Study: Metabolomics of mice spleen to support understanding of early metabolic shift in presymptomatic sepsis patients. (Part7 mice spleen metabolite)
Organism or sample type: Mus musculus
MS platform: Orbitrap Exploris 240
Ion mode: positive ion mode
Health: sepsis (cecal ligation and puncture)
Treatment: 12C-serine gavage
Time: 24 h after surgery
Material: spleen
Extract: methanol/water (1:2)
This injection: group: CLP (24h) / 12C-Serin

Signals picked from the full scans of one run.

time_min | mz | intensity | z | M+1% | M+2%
5.73 | 778.450 | 6.7e5 | - | - | -
5.73 | 406.274 | 6.3e5 | 2 | 35 | -
5.73 | 778.250 | 5.9e5 | - | - | -
5.73 | 783.444 | 5.4e5 | 1 | 51 | -
5.73 | 778.653 | 5.1e5 | - | - | -
5.73 | 475.746 | 3.7e5 | - | - | -
5.73 | 771.044 | 3.5e5 | - | - | -
5.73 | 352.198 | 2.9e5 | - | - | -
5.73 | 963.553 | 2.9e5 | - | - | -
5.73 | 778.049 | 2.7e5 | - | - | -
5.74 | 340.198 | 2.4e6 | 1 | 16 | -
5.74 | 268.127 | 1.3e6 | - | - | -
5.74 | 229.118 | 1.3e6 | - | - | -
5.74 | 960.550 | 1.2e6 | - | - | -
5.74 | 317.161 | 9.4e5 | - | - | -
5.74 | 652.709 | 8.0e5 | 3 | 130 | -
5.74 | 228.134 | 5.9e5 | - | - | -
5.74 | 784.246 | 5.4e5 | - | - | -
5.74 | 346.197 | 4.5e5 | - | - | -
5.74 | 654.028 | 3.9e5 | 3 | 128 | -
5.74 | 630.350 | 3.6e5 | 3 | 95 | -
5.74 | 256.850 | 3.4e5 | - | - | -
5.74 | 428.256 | 3.2e5 | - | - | -
5.74 | 187.108 | 3.1e5 | - | - | -
5.74 | 212.092 | 2.6e5 | - | - | -
5.74 | 421.256 | 2.5e5 | - | - | -
5.75 | 883.527 | 2.0e6 | 2 | 92 | -
5.75 | 607.327 | 1.9e6 | 3 | 93 | -
5.75 | 442.267 | 1.8e6 | 2 | 45 | -
5.75 | 442.518 | 1.6e6 | 2 | 27 | -
5.75 | 384.772 | 1.3e6 | 2 | 45 | -
5.75 | 596.681 | 1.3e6 | 3 | 95 | -
5.75 | 65.484 | 1.1e6 | - | - | -
5.75 | 65.522 | 9.8e5 | - | - | -
5.75 | 606.991 | 9.3e5 | - | - | -
5.75 | 308.158 | 5.6e5 | - | - | -
5.75 | 804.055 | 5.5e5 | - | - | -
5.75 | 373.281 | 5.4e5 | 1 | 18 | -
5.75 | 416.287 | 5.2e5 | - | - | -
5.75 | 804.255 | 5.2e5 | - | - | -
5.75 | 803.854 | 4.5e5 | - | - | -
5.75 | 788.449 | 4.2e5 | - | - | -
5.75 | 425.222 | 4.0e5 | 2 | 59 | -
5.75 | 614.654 | 3.9e5 | 3 | 63 | -
5.75 | 788.249 | 3.8e5 | - | - | -
5.75 | 804.456 | 3.8e5 | - | - | -
5.75 | 788.650 | 3.2e5 | - | - | -
5.75 | 456.762 | 3.2e5 | 2 | 61 | -
5.75 | 788.047 | 2.8e5 | 1 | 36 | -
5.75 | 88.852 | 2.7e5 | - | - | -
5.75 | 494.264 | 2.6e5 | - | - | -
5.75 | 802.262 | 2.6e5 | - | - | -
5.76 | 582.299 | 1.3e6 | 1 | 32 | -
5.76 | 162.076 | 1.2e6 | - | - | -
5.76 | 666.717 | 1.2e6 | - | - | -
5.76 | 666.550 | 1.2e6 | 3 | 80 | -
5.76 | 275.124 | 1.1e6 | - | - | -
5.76 | 810.643 | 5.7e5 | - | - | -
5.76 | 233.095 | 5.1e5 | - | - | -
5.76 | 810.442 | 4.8e5 | - | - | -
5.76 | 810.843 | 4.8e5 | - | - | -
5.76 | 667.051 | 4.7e5 | - | - | -
5.76 | 802.662 | 4.5e5 | - | - | -
5.76 | 666.384 | 4.3e5 | - | - | -
5.76 | 810.241 | 3.7e5 | 1 | 66 | -
5.76 | 803.064 | 3.6e5 | - | - | -
5.76 | 811.044 | 3.2e5 | - | - | -
5.76 | 804.656 | 3.1e5 | - | - | -
5.76 | 456.293 | 3.1e5 | - | - | -
5.76 | 802.863 | 3.1e5 | - | - | -
5.76 | 88.874 | 3.0e5 | - | - | -
5.77 | 283.126 | 8.7e5 | - | - | -
5.77 | 412.219 | 5.5e5 | - | - | -
5.77 | 311.124 | 5.0e5 | - | - | -
5.77 | 359.229 | 2.8e5 | - | - | -
5.78 | 360.213 | 4.5e5 | - | - | -
5.78 | 393.225 | 4.4e5 | - | - | -
5.78 | 571.314 | 2.7e5 | 2 | 64 | -
5.78 | 613.321 | 2.5e5 | - | - | -
5.79 | 259.105 | 1.8e6 | 1 | 13 | -
5.79 | 282.142 | 1.5e6 | 1 | 12 | -
5.79 | 242.100 | 1.5e6 | - | - | -
5.79 | 473.239 | 1.2e6 | - | - | -
5.79 | 373.208 | 5.0e5 | - | - | -
5.79 | 290.171 | 4.7e5 | - | - | -
5.79 | 482.764 | 4.7e5 | - | - | -
5.79 | 202.107 | 3.4e5 | - | - | -
5.79 | 530.293 | 3.0e5 | - | - | -
5.79 | 375.260 | 2.9e5 | - | - | -
5.79 | 90.055 | 2.8e5 | - | - | -
5.79 | 197.128 | 2.6e5 | - | - | -
5.80 | 404.229 | 1.0e6 | 1 | 22 | -
5.80 | 333.156 | 9.1e5 | - | - | -
5.80 | 379.197 | 6.3e5 | - | - | -
5.80 | 373.256 | 5.4e5 | - | - | -
5.80 | 269.159 | 4.3e5 | - | - | -
5.80 | 927.043 | 4.2e5 | 2 | 77 | -
5.80 | 420.234 | 3.8e5 | 2 | 41 | -
5.80 | 643.341 | 3.7e5 | - | - | -
5.80 | 352.187 | 3.6e5 | - | - | -
5.80 | 430.303 | 3.2e5 | - | - | -
5.80 | 632.349 | 2.7e5 | - | - | -
5.81 | 136.076 | 1.8e6 | - | - | -
5.81 | 384.115 | 1.5e6 | - | - | -
5.81 | 218.079 | 1.2e6 | - | - | -
5.81 | 137.060 | 1.0e6 | - | - | -
5.81 | 460.751 | 8.5e5 | 2 | 45 | -
5.81 | 104.053 | 4.9e5 | - | - | -
5.81 | 331.197 | 4.4e5 | - | - | -
5.81 | 464.025 | 4.1e5 | - | - | -
5.81 | 388.219 | 3.9e5 | - | - | -
5.81 | 636.673 | 3.5e5 | - | - | -
5.81 | 528.266 | 3.2e5 | - | - | -
5.81 | 625.691 | 3.2e5 | - | - | -
5.81 | 316.187 | 3.1e5 | - | - | -
5.81 | 544.234 | 3.1e5 | 2 | 52 | -
5.82 | 782.854 | 1.5e6 | - | - | -
5.82 | 404.193 | 1.4e6 | 1 | 21 | -
5.82 | 400.198 | 9.9e5 | 1 | 22 | -
5.82 | 288.192 | 6.6e5 | - | - | -
5.82 | 414.253 | 4.9e5 | 2 | 56 | -
5.82 | 705.393 | 4.7e5 | 3 | 85 | -
5.82 | 666.365 | 4.5e5 | - | - | -
5.82 | 652.212 | 4.4e5 | - | - | -
5.82 | 665.864 | 3.2e5 | 1 | 32 | -
5.82 | 793.237 | 3.1e5 | - | - | -
5.82 | 287.104 | 3.1e5 | - | - | -
5.82 | 206.139 | 3.0e5 | - | - | -
5.82 | 697.049 | 2.9e5 | - | - | -
5.82 | 793.034 | 2.7e5 | - | - | -
5.82 | 429.230 | 2.6e5 | - | - | -
5.84 | 297.144 | 1.6e6 | - | - | -
5.84 | 782.051 | 1.3e6 | 1 | 53 | -
5.84 | 143.118 | 1.2e6 | - | - | -
5.84 | 254.094 | 1.0e6 | - | - | -
5.84 | 468.275 | 7.8e5 | 2 | 41 | -
5.84 | 431.219 | 7.5e5 | 2 | 50 | -
5.84 | 211.105 | 5.8e5 | - | - | -
5.84 | 666.116 | 4.7e5 | 2 | 50 | -
5.84 | 342.156 | 4.0e5 | - | - | -
5.84 | 398.228 | 4.0e5 | - | - | -
5.84 | 652.045 | 3.8e5 | - | - | -
5.84 | 171.113 | 3.5e5 | - | - | -
5.84 | 785.055 | 3.0e5 | - | - | -
5.84 | 498.296 | 2.7e5 | - | - | -
5.84 | 327.724 | 2.7e5 | - | - | -
5.84 | 793.437 | 2.5e5 | - | - | -
5.85 | 247.129 | 2.3e6 | - | - | -
5.85 | 245.090 | 1.1e6 | - | - | -
5.85 | 384.716 | 5.5e5 | 2 | 40 | -
5.85 | 886.844 | 5.2e5 | 3 | 111 | -
5.85 | 300.155 | 5.1e5 | - | - | -
5.85 | 802.662 | 4.6e5 | - | - | -
5.85 | 308.158 | 4.0e5 | - | - | -
5.85 | 355.197 | 2.6e5 | - | - | -
5.85 | 413.237 | 2.5e5 | - | - | -
5.86 | 185.128 | 1.9e6 | - | - | -
5.86 | 642.044 | 1.2e6 | 3 | 87 | -
5.86 | 104.071 | 9.0e5 | - | - | -
5.86 | 204.136 | 6.9e5 | - | - | -
5.86 | 303.064 | 6.6e5 | - | - | -
5.86 | 241.095 | 5.8e5 | - | - | -
5.86 | 401.287 | 5.3e5 | - | - | -
5.86 | 853.162 | 4.9e5 | 3 | 127 | -
5.86 | 373.244 | 4.3e5 | - | - | -
5.86 | 320.164 | 4.2e5 | - | - | -
5.86 | 802.462 | 4.0e5 | - | - | -
5.86 | 802.863 | 3.7e5 | - | - | -
5.86 | 217.118 | 3.6e5 | - | - | -
5.86 | 344.182 | 3.0e5 | - | - | -
5.87 | 274.176 | 1.4e6 | - | - | -
5.87 | 235.111 | 5.3e5 | - | - | -
5.87 | 357.747 | 2.9e5 | - | - | -
5.87 | 296.158 | 2.8e5 | - | - | -
5.87 | 399.271 | 2.8e5 | - | - | -
5.88 | 255.131 | 1.8e6 | 1 | 10 | -
5.88 | 502.257 | 1.6e6 | 2 | 48 | -
5.88 | 585.852 | 8.5e5 | 2 | 53 | -
5.88 | 435.281 | 7.5e5 | - | - | -
5.88 | 290.171 | 6.7e5 | - | - | -
5.88 | 215.139 | 6.1e5 | - | - | -
5.88 | 300.217 | 4.2e5 | - | - | -
5.88 | 312.153 | 4.0e5 | - | - | -
5.88 | 531.775 | 3.0e5 | - | - | -
5.88 | 187.144 | 2.5e5 | - | - | -
5.88 | 502.296 | 2.5e5 | - | - | -
5.89 | 306.145 | 1.4e6 | 1 | 17 | -
5.89 | 384.772 | 1.3e6 | 2 | 44 | -
5.89 | 381.211 | 6.0e5 | - | - | -
5.89 | 438.255 | 5.8e5 | 2 | 36 | -
5.89 | 300.192 | 4.8e5 | - | - | -
5.89 | 256.850 | 4.2e5 | 3 | 51 | -
5.89 | 415.255 | 2.8e5 | - | - | -
5.89 | 604.684 | 2.6e5 | 3 | 60 | -
5.90 | 281.099 | 1.7e6 | 1 | 10 | -
5.90 | 424.699 | 1.6e6 | 2 | 45 | -
5.90 | 333.192 | 1.0e6 | 1 | 18 | -
5.90 | 544.323 | 5.7e5 | 2 | 62 | -
5.90 | 547.809 | 5.4e5 | 2 | 60 | -
5.90 | 393.213 | 4.3e5 | - | - | -
